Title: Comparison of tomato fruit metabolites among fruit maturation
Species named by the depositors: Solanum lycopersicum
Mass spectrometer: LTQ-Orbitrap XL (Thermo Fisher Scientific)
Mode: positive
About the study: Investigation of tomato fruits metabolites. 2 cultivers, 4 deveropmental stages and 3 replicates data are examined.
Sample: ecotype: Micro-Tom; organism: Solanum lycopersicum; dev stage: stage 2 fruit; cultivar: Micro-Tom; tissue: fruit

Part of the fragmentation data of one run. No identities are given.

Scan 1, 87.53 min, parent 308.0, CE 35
{267.1 -> 1 / 279.9 -> 1 / 289.9 -> 1 / 307.6 -> 100}

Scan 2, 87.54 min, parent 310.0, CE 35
{281.8 -> 100 / 286.3 -> 39}

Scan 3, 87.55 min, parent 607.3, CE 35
{606.9 -> 100}

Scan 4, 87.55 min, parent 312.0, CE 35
{253.8 -> 52 / 266.2 -> 46 / 270.8 -> 23 / 284.7 -> 100 / 285.7 -> 39 / 293.7 -> 81 / 295.1 -> 27}

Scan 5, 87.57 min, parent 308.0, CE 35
{265.8 -> 100 / 266.8 -> 14 / 290.7 -> 14}

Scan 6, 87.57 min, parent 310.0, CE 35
{268.7 -> 100 / 284.0 -> 48 / 293.0 -> 40 / 305.8 -> 32}

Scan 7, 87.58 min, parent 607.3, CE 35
{606.9 -> 100}

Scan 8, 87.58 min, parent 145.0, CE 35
{144.5 -> 100}

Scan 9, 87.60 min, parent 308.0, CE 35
{272.7 -> 20 / 279.8 -> 100 / 287.4 -> 46 / 290.7 -> 35 / 299.3 -> 25}

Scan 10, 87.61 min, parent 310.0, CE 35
{251.8 -> 10 / 268.8 -> 100 / 281.7 -> 53 / 282.8 -> 50 / 286.8 -> 32 / 289.9 -> 21 / 292.9 -> 19}

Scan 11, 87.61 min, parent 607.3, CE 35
{606.9 -> 100}

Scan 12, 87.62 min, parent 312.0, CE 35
{139.9 -> 21 / 269.7 -> 100 / 291.1 -> 39 / 295.0 -> 11 / 309.3 -> 24}

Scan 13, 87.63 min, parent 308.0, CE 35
{201.8 -> 7 / 265.7 -> 100 / 266.9 -> 17 / 272.8 -> 7 / 288.3 -> 25 / 290.9 -> 8}

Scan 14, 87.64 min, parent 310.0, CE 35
{309.6 -> 100}

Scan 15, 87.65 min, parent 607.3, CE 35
{606.9 -> 100}

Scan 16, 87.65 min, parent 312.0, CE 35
{159.9 -> 31 / 163.9 -> 15 / 251.7 -> 41 / 291.8 -> 10 / 293.8 -> 100}

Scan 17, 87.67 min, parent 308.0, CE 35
{307.5 -> 100}

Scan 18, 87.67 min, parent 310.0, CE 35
{280.0 -> 35 / 282.7 -> 21 / 283.8 -> 46 / 289.3 -> 100}

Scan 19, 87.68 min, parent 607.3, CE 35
{606.9 -> 100}

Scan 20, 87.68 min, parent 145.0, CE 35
{144.4 -> 100}

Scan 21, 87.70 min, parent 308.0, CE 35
{290.7 -> 27 / 295.8 -> 100}

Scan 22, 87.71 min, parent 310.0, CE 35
{267.8 -> 100 / 282.8 -> 6 / 288.9 -> 7 / 292.1 -> 2}

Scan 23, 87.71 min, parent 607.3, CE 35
{606.8 -> 100}

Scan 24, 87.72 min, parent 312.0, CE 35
{270.3 -> 100 / 271.0 -> 35}

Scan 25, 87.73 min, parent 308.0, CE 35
{265.8 -> 100 / 266.8 -> 84 / 279.8 -> 77 / 286.2 -> 75 / 287.8 -> 14}

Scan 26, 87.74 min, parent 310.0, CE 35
{266.8 -> 32 / 268.8 -> 59 / 281.8 -> 100 / 283.7 -> 25 / 292.0 -> 22}

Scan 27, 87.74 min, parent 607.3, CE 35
{606.9 -> 100}

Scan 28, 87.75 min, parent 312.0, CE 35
{269.7 -> 51 / 283.0 -> 34 / 293.3 -> 100}

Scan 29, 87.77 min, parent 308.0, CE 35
{280.2 -> 70 / 288.1 -> 100}

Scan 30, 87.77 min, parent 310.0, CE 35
{281.7 -> 96 / 282.8 -> 100 / 286.2 -> 15 / 291.8 -> 87}

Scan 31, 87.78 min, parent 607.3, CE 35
{606.9 -> 100}

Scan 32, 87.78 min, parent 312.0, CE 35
{199.9 -> 17 / 249.9 -> 11 / 294.2 -> 65 / 302.8 -> 100}

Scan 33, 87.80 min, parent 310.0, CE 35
{267.7 -> 100 / 282.8 -> 21 / 284.0 -> 58}

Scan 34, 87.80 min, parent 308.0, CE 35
{266.3 -> 42 / 279.8 -> 100 / 290.0 -> 25 / 290.9 -> 29}

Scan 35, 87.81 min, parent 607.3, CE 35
{606.9 -> 100}

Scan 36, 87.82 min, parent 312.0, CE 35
{283.7 -> 79 / 284.3 -> 38 / 290.1 -> 100 / 292.8 -> 72 / 293.8 -> 65 / 294.7 -> 20}

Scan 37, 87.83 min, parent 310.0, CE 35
{188.8 -> 17 / 211.8 -> 14 / 251.1 -> 9 / 267.7 -> 100 / 291.9 -> 50 / 292.8 -> 10}

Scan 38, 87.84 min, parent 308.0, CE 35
{243.8 -> 51 / 265.7 -> 100 / 281.0 -> 59}

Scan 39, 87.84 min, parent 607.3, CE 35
{606.9 -> 100}

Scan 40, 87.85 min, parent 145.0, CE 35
{144.5 -> 100}

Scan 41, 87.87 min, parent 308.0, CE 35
{290.0 -> 100 / 291.2 -> 46}

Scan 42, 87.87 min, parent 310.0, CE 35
{281.9 -> 85 / 291.7 -> 100}

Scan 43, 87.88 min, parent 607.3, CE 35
{606.9 -> 100}

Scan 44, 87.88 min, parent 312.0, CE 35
{270.9 -> 71 / 283.8 -> 100}

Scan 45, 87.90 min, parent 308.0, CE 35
{222.8 -> 100 / 266.8 -> 58 / 280.1 -> 87 / 280.8 -> 80 / 289.9 -> 62}

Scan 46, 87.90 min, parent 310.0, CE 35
{281.8 -> 100}

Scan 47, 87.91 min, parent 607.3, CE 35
{606.9 -> 100}

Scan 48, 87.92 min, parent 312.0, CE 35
{283.8 -> 24 / 285.0 -> 100 / 300.1 -> 87}

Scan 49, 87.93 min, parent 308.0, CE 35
{232.9 -> 100 / 287.1 -> 43 / 290.0 -> 45}

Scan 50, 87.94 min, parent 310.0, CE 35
{282.7 -> 28 / 286.0 -> 100}

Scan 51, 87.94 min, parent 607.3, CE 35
{606.9 -> 100}

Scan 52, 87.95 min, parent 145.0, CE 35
{144.5 -> 100 / 145.5 -> 4}

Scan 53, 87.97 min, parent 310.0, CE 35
{289.8 -> 41 / 291.7 -> 100}

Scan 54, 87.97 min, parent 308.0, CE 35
{196.8 -> 16 / 279.8 -> 100}

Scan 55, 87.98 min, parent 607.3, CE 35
{606.9 -> 100}

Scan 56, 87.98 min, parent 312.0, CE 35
{293.8 -> 100 / 294.8 -> 26 / 296.9 -> 87 / 303.3 -> 81}

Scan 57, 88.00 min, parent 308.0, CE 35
{281.9 -> 49 / 290.9 -> 100}

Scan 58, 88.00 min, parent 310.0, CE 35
{269.0 -> 12 / 282.7 -> 100 / 291.8 -> 58}

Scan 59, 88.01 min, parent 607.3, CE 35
{606.9 -> 100}

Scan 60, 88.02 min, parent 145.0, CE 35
{144.5 -> 100 / 145.5 -> 4}
